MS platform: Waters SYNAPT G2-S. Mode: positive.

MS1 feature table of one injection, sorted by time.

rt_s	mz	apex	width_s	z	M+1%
590	184.112	2.4e2	31	-	-
590	281.173	1.5e2	24	-	-
595	215.089	9.3e2	234	-	-
595	320.863	8.6e2	123	-	-
595	177.114	5.6e2	43	-	-
595	524.823	2.8e2	92	-	-
595	167.092	2.5e2	36	-	-
598	271.151	8.4e2	171	-	-
598	191.030	3.3e2	48	-	-
598	177.014	3.1e2	76	-	-
598	180.102	3.1e2	36	-	-
598	228.267	2.6e2	28	-	-
598	339.158	2.0e2	28	-	-
603	271.188	1.0e3	258	-	-
603	441.296	7.1e2	64	-	-
603	332.331	6.6e2	76	-	-
603	447.099	5.0e2	20	-	-
603	164.118	4.7e2	79	-	-
603	176.119	4.6e2	75	-	-
603	136.022	3.8e2	52	-	-
603	302.146	2.2e2	36	-	-
603	158.154	1.9e2	32	-	-
603	235.166	1.6e2	24	-	-
607	315.178	9.6e2	267	-	-
607	111.092	9.0e2	51	-	-
607	317.120	7.7e2	104	-	-
607	137.107	7.7e2	250	-	-
607	294.939	5.2e2	135	-	-
607	229.105	5.1e2	83	-	-
607	337.239	4.1e2	31	-	-
607	299.110	4.0e2	92	-	-
607	329.193	3.6e2	52	-	-
607	190.097	3.1e2	60	-	-
607	760.819	2.5e2	32	-	-
607	164.108	1.9e2	41	-	-
607	474.941	1.8e2	31	-	-
611	385.233	1.3e3	15	-	-
611	239.089	9.6e2	55	-	-
611	221.164	4.0e2	80	-	-
611	199.095	3.5e2	79	-	-
611	175.098	3.4e2	52	-	-
611	263.162	2.8e2	47	-	-
611	231.135	2.8e2	51	-	-
611	272.155	2.2e2	24	-	-
611	208.133	1.5e2	88	-	-
615	566.886	6.8e2	20	-	-
615	498.900	6.8e2	103	-	-
615	293.171	6.5e2	112	-	-
615	339.286	6.3e2	28	-	-
615	284.295	4.8e2	16	-	-
615	270.978	4.7e2	31	-	-
615	241.177	3.1e2	70	-	-
615	180.115	2.8e2	24	-	-
615	167.089	1.8e2	44	-	-
615	311.145	1.6e2	32	-	-
618	179.064	1.2e3	267	-	-
618	301.162	8.8e2	245	-	-
618	349.182	4.0e2	123	-	-
618	592.812	3.5e2	23	-	-
618	192.175	2.0e2	103	-	-
618	258.898	1.7e2	55	-	-
623	261.131	1.3e3	250	-	-
623	179.118	3.4e2	75	-	-
623	310.915	3.3e2	36	-	-
623	556.858	3.2e2	95	-	-
623	249.109	2.8e2	43	-	-
623	156.079	2.5e2	103	-	-
623	329.209	2.4e2	67	-	-
626	175.083	3.0e2	72	-	-
626	718.832	2.8e2	31	-	-
626	116.992	2.7e2	55	-	-
626	514.873	2.7e2	47	-	-
626	172.112	2.2e2	75	-	-
631	624.846	3.2e2	47	-	-
631	126.086	2.7e2	68	-	-
631	165.138	2.6e2	91	-	-
631	841.751	2.2e2	31	-	-
631	761.567	1.8e2	52	-	-
631	253.876	1.3e2	32	-	-
634	158.097	9.5e2	230	-	-
634	378.900	7.3e2	131	-	-
634	488.871	4.0e2	131	-	-
634	745.588	3.8e2	44	-	-
634	269.136	3.5e2	87	-	-
634	336.125	2.8e2	51	-	-
634	188.118	2.7e2	80	-	-
634	770.846	2.7e2	52	-	-
639	265.140	3.4e2	31	-	-
639	234.894	2.4e2	60	-	-
639	191.104	2.3e2	122	-	-
639	127.086	2.3e2	60	-	-
639	404.825	2.1e2	28	-	-
639	321.166	2.0e2	31	-	-
639	172.103	2.0e2	20	-	-
639	163.123	1.9e2	28	-	-
642	174.083	9.3e2	28	-	-
642	187.095	6.6e2	245	-	-
642	375.212	4.9e2	55	-	-
642	182.191	2.7e2	20	-	-
642	828.806	1.8e2	64	-	-
642	550.619	1.4e2	34	-	-
642	206.119	1.3e2	39	-	-
646	446.887	6.1e2	167	-	-
646	221.076	2.9e2	55	-	-
646	173.108	2.0e2	32	-	-
646	291.193	2.0e2	28	-	-
646	159.093	1.9e2	47	-	-
646	221.162	1.8e2	24	-	-
646	167.094	1.7e2	49	-	-
646	295.188	1.6e2	39	-	-
646	504.843	1.5e2	28	-	-
651	261.145	4.8e2	43	-	-
651	436.857	3.6e2	166	-	-
651	277.141	2.8e2	67	-	-
651	323.123	2.6e2	28	-	-
651	316.182	2.1e2	67	-	-
651	272.191	2.1e2	43	-	-
654	106.951	7.9e2	63	-	-
654	161.108	3.1e2	52	-	-
654	166.135	3.0e2	55	-	-
654	305.209	2.1e2	31	-	-
654	168.114	1.7e2	34	-	-
654	524.826	1.6e2	31	-	-
659	245.136	5.1e2	24	-	-
659	221.004	3.4e2	147	-	-
659	771.610	3.3e2	87	-	-
659	838.836	3.0e2	32	-	-
659	692.828	2.5e2	47	-	-
659	770.852	2.2e2	36	-	-
659	295.149	2.2e2	39	-	-
659	219.111	2.1e2	150	-	-
659	156.987	2.1e2	44	-	-
659	229.068	1.9e2	86	-	-
659	287.086	1.7e2	36	-	-
659	302.082	1.3e2	24	-	-
662	174.128	9.2e2	167	-	-
662	130.066	4.8e2	111	-	-
662	361.147	4.0e2	68	-	-
662	184.112	3.6e2	44	-	-
662	102.128	3.3e2	80	-	-
662	289.159	2.9e2	44	-	-
662	269.209	2.4e2	86	-	-
662	307.154	2.0e2	47	-	-
662	126.066	1.9e2	23	-	-
667	236.170	4.0e2	47	-	-
667	421.235	3.2e2	43	-	-
667	241.105	2.9e2	130	-	-
667	323.184	2.5e2	24	-	-
667	841.765	1.9e2	43	-	-
667	211.094	1.8e2	36	-	-
667	368.423	1.4e2	40	-	-
670	457.271	9.3e2	20	1	40
670	285.205	4.5e2	86	-	-
670	375.216	4.4e2	103	-	-
670	214.111	3.3e2	95	-	-
670	582.860	2.7e2	60	-	-
670	210.085	2.6e2	181	-	-
670	326.376	2.4e2	28	-	-
670	152.107	2.1e2	83	-	-
670	204.124	2.1e2	59	-	-
670	181.109	1.5e2	32	-	-
674	247.167	6.3e2	67	-	-
674	302.078	3.8e2	134	-	-
674	199.093	2.8e2	24	-	-
674	329.157	2.5e2	124	-	-
674	180.102	2.4e2	70	-	-
674	231.085	2.3e2	40	-	-
674	227.956	1.9e2	47	-	-
674	264.929	1.8e2	23	-	-
674	275.163	1.7e2	23	-	-
674	708.807	1.6e2	36	-	-
678	269.137	3.5e2	55	-	-
678	271.115	2.5e2	83	-	-
678	280.095	2.3e2	39	-	-
678	249.111	2.3e2	36	-	-
678	208.147	1.6e2	49	-	-
682	611.420	1.1e3	16	2	72
682	608.944	7.9e2	13	-	-
682	425.134	5.1e2	44	-	-
682	263.161	3.9e2	59	-	-
682	174.938	3.8e2	80	-	-
682	287.146	3.6e2	231	-	-
682	221.002	3.4e2	24	-	-
682	177.116	3.3e2	21	-	-
682	399.306	2.6e2	47	-	-
682	325.198	2.3e2	52	-	-
682	703.548	2.1e2	62	-	-
682	259.915	1.9e2	21	-	-
682	231.146	1.8e2	24	-	-
682	299.218	1.5e2	23	-	-
686	360.245	8.7e2	24	-	-
686	224.029	5.2e2	91	-	-
686	151.123	4.4e2	230	-	-
686	488.866	3.5e2	39	-	-
686	177.102	2.8e2	62	-	-
690	420.884	8.6e2	103	-	-
690	373.121	6.2e2	20	-	-
690	329.198	3.3e2	28	-	-
690	191.129	3.2e2	107	-	-
690	692.834	2.9e2	44	-	-
